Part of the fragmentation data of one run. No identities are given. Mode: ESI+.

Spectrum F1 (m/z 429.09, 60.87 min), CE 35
295.22:36 319.08:51 341.13:999 357.83:34 358.72:109 411.08:62

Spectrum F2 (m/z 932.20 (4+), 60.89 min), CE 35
896.89:146 911.95:163 914.37:358 916.62:209 917.74:146 967.83:155 975.73:227 1013.71:238 1080.35:999 1113.62:206 1114.83:185 1125.57:177 1150.32:144 1156.14:231

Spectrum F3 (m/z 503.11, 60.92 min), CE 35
220.98:72 281.09:999 298.73:65 341.06:130 397.07:50 415.22:187 456.51:33 462.17:51 484.19:114 485.17:123 485.83:45

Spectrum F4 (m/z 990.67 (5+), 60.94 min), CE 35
862.00:316 878.47:284 910.85:695 938.94:318 968.28:466 969.33:279 973.30:874 1124.29:262 1159.81:419 1243.15:373 1247.63:363 1248.88:999 1252.87:607 1255.44:310

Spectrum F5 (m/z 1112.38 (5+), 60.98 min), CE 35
958.83:498 959.66:406 1053.04:603 1053.84:387 1171.50:639 1196.11:538 1196.88:509 1201.92:735 1224.69:999 1225.44:878 1253.35:667 1334.67:442 1344.14:382 1438.14:547

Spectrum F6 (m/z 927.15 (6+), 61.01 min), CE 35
758.70:197 779.94:303 858.51:420 900.23:410 903.82:276 943.91:221 968.22:375 972.58:242 1008.98:263 1138.53:273 1144.29:283 1157.87:305 1197.10:196 1201.28:999

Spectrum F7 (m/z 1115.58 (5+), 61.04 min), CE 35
812.69:264 943.13:250 1056.47:381 1099.41:593 1102.96:267 1103.58:999 1175.78:344 1184.49:495 1200.56:432 1228.78:909 1229.47:813 1257.35:283 1297.30:382 1343.92:614

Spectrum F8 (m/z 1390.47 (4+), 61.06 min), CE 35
951.76:513 1201.71:491 1316.39:999 1372.71:453 1374.63:473 1437.96:890 1549.77:521 1556.10:981 1589.42:447 1594.34:719 1627.83:491 1632.59:659 1670.71:431 1830.54:530

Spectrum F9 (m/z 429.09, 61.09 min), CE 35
319.00:41 341.12:999 358.28:78 359.00:34 410.47:31 411.14:41

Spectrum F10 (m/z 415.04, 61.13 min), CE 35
295.24:151 327.09:999 344.68:122 369.24:147 396.25:165 397.16:110 399.12:56

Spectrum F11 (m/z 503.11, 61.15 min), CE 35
221.11:76 281.09:999 298.71:64 341.14:104 415.02:195 443.42:41 484.41:106 485.17:83 486.24:52

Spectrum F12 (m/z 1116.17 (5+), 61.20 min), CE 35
1053.10:256 1056.59:259 1099.07:205 1100.04:208 1103.54:999 1176.32:241 1200.06:282 1224.72:247 1241.82:237 1252.58:313 1257.39:402 1267.90:228 1329.85:309 1446.99:203

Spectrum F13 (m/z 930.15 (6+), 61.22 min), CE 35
672.15:636 853.88:815 859.33:577 888.20:551 896.31:856 909.69:721 911.51:999 912.19:687 960.71:639 1010.86:715 1138.20:693 1200.88:711 1205.24:589 1306.76:698

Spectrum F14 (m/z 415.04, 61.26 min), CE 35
295.29:57 326.98:999 344.72:143 369.30:43 396.25:113 397.15:91 399.23:46

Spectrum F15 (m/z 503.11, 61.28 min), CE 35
221.08:42 265.02:34 281.11:999 298.37:72 341.11:129 415.10:265 484.70:113 485.45:50

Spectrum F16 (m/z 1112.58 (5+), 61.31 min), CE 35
951.36:369 959.25:349 1053.50:412 1068.75:342 1096.68:337 1171.70:592 1196.16:362 1201.34:647 1202.01:372 1220.76:369 1224.78:999 1250.47:333 1253.45:420 1437.63:408

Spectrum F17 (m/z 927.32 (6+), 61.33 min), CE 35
682.70:496 858.88:511 882.19:925 895.80:526 909.11:999 972.74:836 987.06:602 991.08:594 1001.16:525 1110.84:474 1129.93:530 1144.15:621 1196.88:691 1201.28:805

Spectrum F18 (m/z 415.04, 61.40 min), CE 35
327.06:999 344.88:85 396.31:77 397.00:77 398.98:36

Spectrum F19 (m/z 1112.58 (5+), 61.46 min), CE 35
836.75:552 959.36:578 1046.54:511 1053.45:967 1093.94:443 1171.87:999 1201.80:715 1220.46:449 1225.51:765 1281.99:800 1332.42:419 1343.39:539 1437.71:451 1439.12:465

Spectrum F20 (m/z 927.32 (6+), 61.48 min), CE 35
867.86:594 899.95:741 905.46:691 909.74:684 944.04:894 963.17:919 964.06:939 1065.83:582 1115.92:632 1129.98:780 1144.16:999 1157.66:887 1200.90:855 1220.65:666

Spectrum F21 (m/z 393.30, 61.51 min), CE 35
281.16:85 323.18:59 335.08:193 347.29:68 348.55:79 349.57:65 352.23:154 353.10:69 364.82:78 366.01:68 372.96:62 374.95:999 376.06:193 383.72:66

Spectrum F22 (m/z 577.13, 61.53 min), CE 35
221.11:194 281.14:428 355.16:512 415.07:392 517.35:224 518.14:153 523.52:82 530.97:127 535.98:118 540.95:157 556.47:97 558.48:283 559.14:999 566.95:85

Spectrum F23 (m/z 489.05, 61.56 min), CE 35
401.03:999 418.24:31 429.57:61 452.92:55 470.32:62 471.09:208 472.27:32

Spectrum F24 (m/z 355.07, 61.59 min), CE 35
267.04:999 284.96:154 339.06:43

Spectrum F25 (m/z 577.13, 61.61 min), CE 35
221.11:436 267.11:179 281.16:309 338.52:165 355.09:516 415.07:120 489.08:215 517.21:236 517.90:234 531.01:221 535.96:183 558.44:652 559.14:999 567.41:454

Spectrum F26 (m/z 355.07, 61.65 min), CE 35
267.03:999 284.87:160 339.02:44

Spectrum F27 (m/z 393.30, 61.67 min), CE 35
281.02:119 333.09:46 334.18:42 335.11:63 337.17:44 348.73:74 349.63:65 351.89:188 352.85:88 357.45:46 365.91:45 374.84:999 375.88:102 391.78:59

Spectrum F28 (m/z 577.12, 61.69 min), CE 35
221.19:296 266.91:115 281.13:242 355.19:460 415.17:155 517.56:380 518.29:158 533.16:150 533.82:173 540.90:148 557.22:123 558.39:275 559.13:999 577.00:93

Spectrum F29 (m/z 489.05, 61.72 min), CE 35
401.07:999 429.23:37 429.98:71 442.94:60 470.83:234 488.75:49

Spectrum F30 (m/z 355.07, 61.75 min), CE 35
266.98:999 284.94:167 336.84:33 339.08:33

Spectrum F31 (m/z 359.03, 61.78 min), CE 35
267.90:65 269.08:156 270.11:181 270.99:79 300.00:31 317.73:47 327.01:72 341.04:999 343.08:40

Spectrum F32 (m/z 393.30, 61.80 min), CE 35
280.92:74 325.00:37 334.52:64 345.43:52 346.88:118 349.29:59 350.95:44 352.02:265 357.07:91 365.12:90 373.21:50 374.35:200 375.01:999 376.03:241

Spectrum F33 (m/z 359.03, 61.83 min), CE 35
268.24:53 269.19:201 270.16:178 271.12:83 287.82:32 317.91:50 327.09:73 340.98:999 342.16:33 343.07:40 358.83:76

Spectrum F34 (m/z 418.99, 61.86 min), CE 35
328.16:56 329.02:119 330.03:285 331.10:80 345.16:41 347.62:50 359.33:46 373.15:43 378.04:57 390.90:37 398.82:52 400.89:999 401.85:54 403.03:177

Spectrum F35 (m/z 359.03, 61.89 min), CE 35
268.13:52 269.17:173 270.13:215 271.06:85 287.13:45 327.07:115 339.01:33 340.98:999 342.24:38 342.99:31 358.81:76

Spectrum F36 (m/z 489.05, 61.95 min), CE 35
401.08:999 418.30:41 429.14:35 430.03:33 442.91:44 470.85:296 488.96:38

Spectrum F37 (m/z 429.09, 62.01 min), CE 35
319.04:39 341.05:999 358.67:79 410.86:68

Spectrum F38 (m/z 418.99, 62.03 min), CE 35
328.16:75 329.13:189 330.17:245 331.11:99 346.18:34 347.70:44 361.13:41 373.02:47 377.88:80 399.30:35 400.94:999 401.98:43 403.06:208 418.91:71

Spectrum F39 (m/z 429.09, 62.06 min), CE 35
318.87:48 340.95:999 358.12:35 358.72:95 410.89:65

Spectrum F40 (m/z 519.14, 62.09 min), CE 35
281.01:391 340.87:42 458.76:45 461.09:45 472.95:195 477.72:46 482.88:139 490.85:76 499.00:76 500.79:999 501.74:184 503.05:159 509.41:43 518.74:205

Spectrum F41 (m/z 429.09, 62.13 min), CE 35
318.96:39 341.06:999 358.58:126 410.90:60

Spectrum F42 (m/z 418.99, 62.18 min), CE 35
327.89:44 329.06:100 330.05:200 331.03:55 347.19:37 372.58:35 374.95:74 377.80:36 400.93:999 401.90:53 402.99:168 418.97:63

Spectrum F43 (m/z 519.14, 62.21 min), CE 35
281.09:603 429.30:69 456.06:53 460.11:50 472.73:129 474.99:116 477.88:76 482.94:184 498.87:134 500.33:328 500.97:999 501.88:192 503.05:485 509.49:59

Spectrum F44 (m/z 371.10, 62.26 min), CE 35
129.04:31 258.88:35 282.08:30 283.02:33 352.94:159 355.09:999

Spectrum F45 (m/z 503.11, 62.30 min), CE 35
221.03:87 265.14:31 281.07:999 298.58:90 341.02:92 415.11:206 466.81:36 484.90:124

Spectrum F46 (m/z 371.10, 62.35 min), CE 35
283.06:35 352.84:143 355.17:999

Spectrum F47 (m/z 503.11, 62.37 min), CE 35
221.12:56 265.18:46 281.01:999 298.36:81 299.06:51 341.14:104 415.14:235 484.83:105

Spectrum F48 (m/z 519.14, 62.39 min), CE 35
220.77:58 281.06:889 298.77:84 415.01:131 460.21:107 461.17:46 472.82:93 477.73:85 480.74:44 482.84:192 498.37:38 500.91:999 501.98:115 503.01:541

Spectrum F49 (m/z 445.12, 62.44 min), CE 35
341.14:232 408.88:46 426.83:123 428.01:71 429.03:999 444.88:34

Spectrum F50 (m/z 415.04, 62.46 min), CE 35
326.99:999 344.36:36 344.97:75 378.89:30 396.92:82 399.17:38

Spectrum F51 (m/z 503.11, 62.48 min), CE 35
221.03:84 265.20:73 281.12:999 298.53:88 341.05:95 415.07:286 466.87:59 484.82:113 486.04:33

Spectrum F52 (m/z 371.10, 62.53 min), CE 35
282.02:38 352.83:147 355.06:999

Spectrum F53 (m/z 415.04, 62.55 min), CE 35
327.01:999 344.73:120 396.97:88 399.05:46

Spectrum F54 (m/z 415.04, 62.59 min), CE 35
327.07:999 344.28:38 344.95:83 396.82:97 399.03:34

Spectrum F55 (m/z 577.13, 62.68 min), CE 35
221.14:632 265.26:126 266.73:119 281.12:669 354.94:927 401.10:192 415.02:568 489.04:351 530.91:497 538.75:159 540.79:274 556.73:128 558.80:999 559.76:188

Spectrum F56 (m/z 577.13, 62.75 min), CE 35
221.14:577 267.00:304 281.17:792 355.10:925 401.24:117 415.03:517 488.90:484 517.88:132 530.77:377 535.68:109 538.75:124 541.14:189 558.85:999 559.89:110

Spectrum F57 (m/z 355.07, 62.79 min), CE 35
267.06:999 284.88:162 336.89:31 339.11:49

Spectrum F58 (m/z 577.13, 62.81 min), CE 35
221.12:503 248.95:96 267.10:173 281.11:276 298.38:89 355.14:547 415.18:351 489.14:157 513.76:88 530.34:119 531.01:133 548.83:136 558.70:999 559.69:128

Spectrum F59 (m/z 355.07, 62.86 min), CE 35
267.03:999 284.83:159 336.85:35 339.02:42

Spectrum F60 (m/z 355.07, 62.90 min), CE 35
267.03:999 284.87:167 336.89:32 339.04:41

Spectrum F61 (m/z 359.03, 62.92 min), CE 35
268.17:74 269.03:178 270.00:227 271.06:99 288.04:40 327.06:87 340.98:999 341.98:33

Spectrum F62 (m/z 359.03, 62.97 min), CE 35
268.01:93 269.08:246 270.14:291 270.96:70 288.10:48 327.02:137 341.00:999 342.01:76 343.04:35 358.63:104

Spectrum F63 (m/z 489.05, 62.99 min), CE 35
401.05:999 418.06:46 452.81:39 470.88:233

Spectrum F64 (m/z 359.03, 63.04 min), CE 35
267.97:94 269.09:183 270.14:243 271.10:88 286.96:33 326.99:79 341.01:999 342.02:38 342.97:34 358.81:94

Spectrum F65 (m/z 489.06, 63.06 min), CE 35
401.02:999 443.05:36 470.98:157 488.85:32

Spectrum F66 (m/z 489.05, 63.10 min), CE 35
401.13:999 470.88:180

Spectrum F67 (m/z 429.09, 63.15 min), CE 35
319.01:47 341.15:999 357.86:39 358.75:88 410.85:65

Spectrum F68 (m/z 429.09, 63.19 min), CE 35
318.93:55 341.06:999 358.65:106 410.98:55

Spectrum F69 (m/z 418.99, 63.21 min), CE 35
328.02:63 329.19:202 330.04:234 331.11:144 382.99:30 401.01:999 402.00:37 403.14:213 418.84:67

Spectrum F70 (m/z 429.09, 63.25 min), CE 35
318.96:57 341.05:999 358.48:130 410.92:74

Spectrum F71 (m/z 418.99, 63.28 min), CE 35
328.00:75 328.97:134 329.94:161 331.06:120 347.80:42 373.02:48 377.95:32 382.88:61 386.41:33 400.97:999 402.05:59 403.15:129 418.81:90

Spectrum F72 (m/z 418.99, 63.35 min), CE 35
328.99:87 330.09:97 331.14:90 372.80:45 382.94:47 400.93:999 402.03:76 403.16:206 418.87:57

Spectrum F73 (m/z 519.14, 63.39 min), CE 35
281.15:999 298.74:51 415.16:53 447.80:45 472.83:90 477.63:65 481.11:71 482.86:136 491.00:92 499.18:62 500.77:899 501.88:250 502.95:710 510.36:58

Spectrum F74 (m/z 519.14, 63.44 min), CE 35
281.09:948 298.55:96 405.04:87 431.01:112 455.50:80 472.62:75 477.58:74 482.81:215 486.96:98 498.88:96 500.92:999 502.02:192 502.97:539 519.10:161

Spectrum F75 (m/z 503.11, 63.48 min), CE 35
221.02:79 281.09:999 298.81:42 341.14:113 415.20:219 456.65:30 484.87:115 485.83:36

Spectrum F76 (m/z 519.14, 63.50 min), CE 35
281.12:999 298.88:56 404.81:89 421.56:61 425.15:136 429.71:91 472.76:79 480.85:59 482.88:104 498.89:60 500.69:785 501.65:131 502.94:465 518.92:112

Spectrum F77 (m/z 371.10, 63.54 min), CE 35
352.86:146 355.14:999

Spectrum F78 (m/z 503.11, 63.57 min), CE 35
221.06:64 281.07:999 298.38:54 341.04:141 415.21:260 466.99:38 484.86:141

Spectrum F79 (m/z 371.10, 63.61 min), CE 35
258.89:30 352.89:140 355.06:999

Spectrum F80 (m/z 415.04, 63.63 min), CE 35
326.96:999 344.72:117 396.85:102 399.05:46

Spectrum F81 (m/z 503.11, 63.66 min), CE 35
221.13:69 265.03:31 281.11:999 298.63:98 341.12:101 415.15:219 484.94:107

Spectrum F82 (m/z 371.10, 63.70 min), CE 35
146.98:34 259.05:31 282.07:34 352.93:160 355.03:999

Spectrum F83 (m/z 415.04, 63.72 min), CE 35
326.99:999 344.87:120 397.01:81 399.11:32

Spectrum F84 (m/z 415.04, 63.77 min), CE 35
327.04:999 344.65:123 396.84:108 399.04:42

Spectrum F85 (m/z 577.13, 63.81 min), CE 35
221.16:838 267.01:315 281.06:995 355.08:999 401.17:102 415.09:567 489.11:154 513.17:142 530.30:92 531.95:109 532.77:133 540.52:96 556.97:265 558.94:747

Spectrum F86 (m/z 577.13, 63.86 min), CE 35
221.12:587 266.91:194 281.10:661 355.08:559 415.23:369 489.11:415 492.06:178 516.50:134 530.76:151 539.13:257 540.84:160 558.08:143 558.94:999 560.01:134

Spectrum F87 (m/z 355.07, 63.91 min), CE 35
267.02:999 285.02:146 337.04:31 339.07:44

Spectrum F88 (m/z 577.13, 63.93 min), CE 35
221.11:445 249.14:85 265.13:137 267.16:196 280.98:565 355.07:999 401.42:78 415.08:553 489.00:242 530.94:196 541.01:102 557.31:92 558.82:727 559.82:266

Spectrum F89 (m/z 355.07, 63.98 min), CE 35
267.00:999 285.02:142 339.22:44

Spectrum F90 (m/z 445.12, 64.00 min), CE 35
341.02:194 426.93:95 428.97:999

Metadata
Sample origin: Homo sapiens
Acquired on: Thermo LTQ XL
Preparation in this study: Sweat pooled, frozen, lyophilized; SDS-PAGE in 2 gels (175 ug peptides or 2 ug protein), slices excised, in-gel digested, reversed-phase nanoLC-MS/MS (Easy-Spray PepMap) on LTQ XL.
Run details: material: sweat; treatment: exercise on treadmill; fraction: gel slice G; method: gel loaded with 2ug_Protein; chromatography: Reversed phase; Easy-Spray PepMap 50µm x 150µm, 100Å, 2µm
Project: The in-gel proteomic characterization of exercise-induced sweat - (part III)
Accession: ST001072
